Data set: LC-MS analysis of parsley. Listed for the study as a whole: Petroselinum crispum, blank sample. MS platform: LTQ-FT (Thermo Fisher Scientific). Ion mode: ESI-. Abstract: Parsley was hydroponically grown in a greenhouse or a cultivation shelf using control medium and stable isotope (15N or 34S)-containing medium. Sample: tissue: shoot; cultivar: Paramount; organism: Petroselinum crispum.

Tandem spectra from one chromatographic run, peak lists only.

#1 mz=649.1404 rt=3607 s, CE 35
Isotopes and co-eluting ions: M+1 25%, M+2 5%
210.9712:39 419.2092:33 431.3298:40 517.4263:50 518.2985:59 546.9777:59 548.1657:113 589.3147:36 593.1609:56 606.1749:999 614.2836:31 631.0338:76 641.3655:48

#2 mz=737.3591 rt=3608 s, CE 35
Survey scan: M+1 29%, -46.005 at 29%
269.1880:405 367.0278:85 398.7892:140 401.1913:80 473.2175:389 527.3238:77 575.0056:93 587.1461:860 588.2232:533 589.2430:770 605.1835:335 630.3065:94 631.2944:75 649.2287:102 669.3370:105 677.2976:999 691.0910:297 693.1909:832 695.2917:994 705.2160:100 715.3033:139 719.0488:176

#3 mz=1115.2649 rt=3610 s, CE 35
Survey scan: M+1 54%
986.2375:33 1028.0601:999 1071.9146:281

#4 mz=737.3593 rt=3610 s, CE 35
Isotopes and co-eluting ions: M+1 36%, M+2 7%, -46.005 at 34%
269.0315:603 401.2808:187 473.1373:157 531.3991:169 546.5532:147 547.2684:120 561.3472:117 586.2742:158 587.2049:550 588.5407:774 589.2665:699 599.3086:156 605.3082:425 645.5547:113 651.2134:112 662.0173:170 677.2841:728 688.1844:224 693.2118:999 695.2379:906 704.6976:167 715.2899:386

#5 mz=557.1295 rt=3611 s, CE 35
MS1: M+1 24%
513.1179:999 514.1279:862 535.6850:42

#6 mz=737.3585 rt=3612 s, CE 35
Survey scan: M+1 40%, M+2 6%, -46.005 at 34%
269.0301:476 401.4518:103 473.2546:365 545.8295:101 575.0026:72 587.1776:999 588.1037:487 589.2969:806 593.0977:67 605.2585:448 606.1480:80 646.8759:93 649.2584:95 665.5918:119 677.3137:625 691.1534:415 693.2596:706 695.2209:556 700.9398:82 705.0450:75 715.3642:253 718.7958:75

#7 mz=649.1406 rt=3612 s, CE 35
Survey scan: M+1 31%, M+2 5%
547.1630:41 605.1331:999 630.2324:43 631.2587:53

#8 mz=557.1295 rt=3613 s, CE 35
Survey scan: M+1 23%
513.1962:999 514.1127:968 535.4854:87 539.3317:41

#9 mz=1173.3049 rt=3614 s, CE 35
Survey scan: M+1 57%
1087.0974:35 1129.1500:999

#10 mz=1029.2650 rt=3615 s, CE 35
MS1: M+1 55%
822.0923:33 986.0295:999

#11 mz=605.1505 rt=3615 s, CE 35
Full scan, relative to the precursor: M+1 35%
269.0016:999 311.1116:51 443.1495:45 473.1742:304 545.1990:289 563.2458:654

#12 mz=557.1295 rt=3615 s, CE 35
471.0245:40 513.1619:999 514.1937:828 535.5070:71
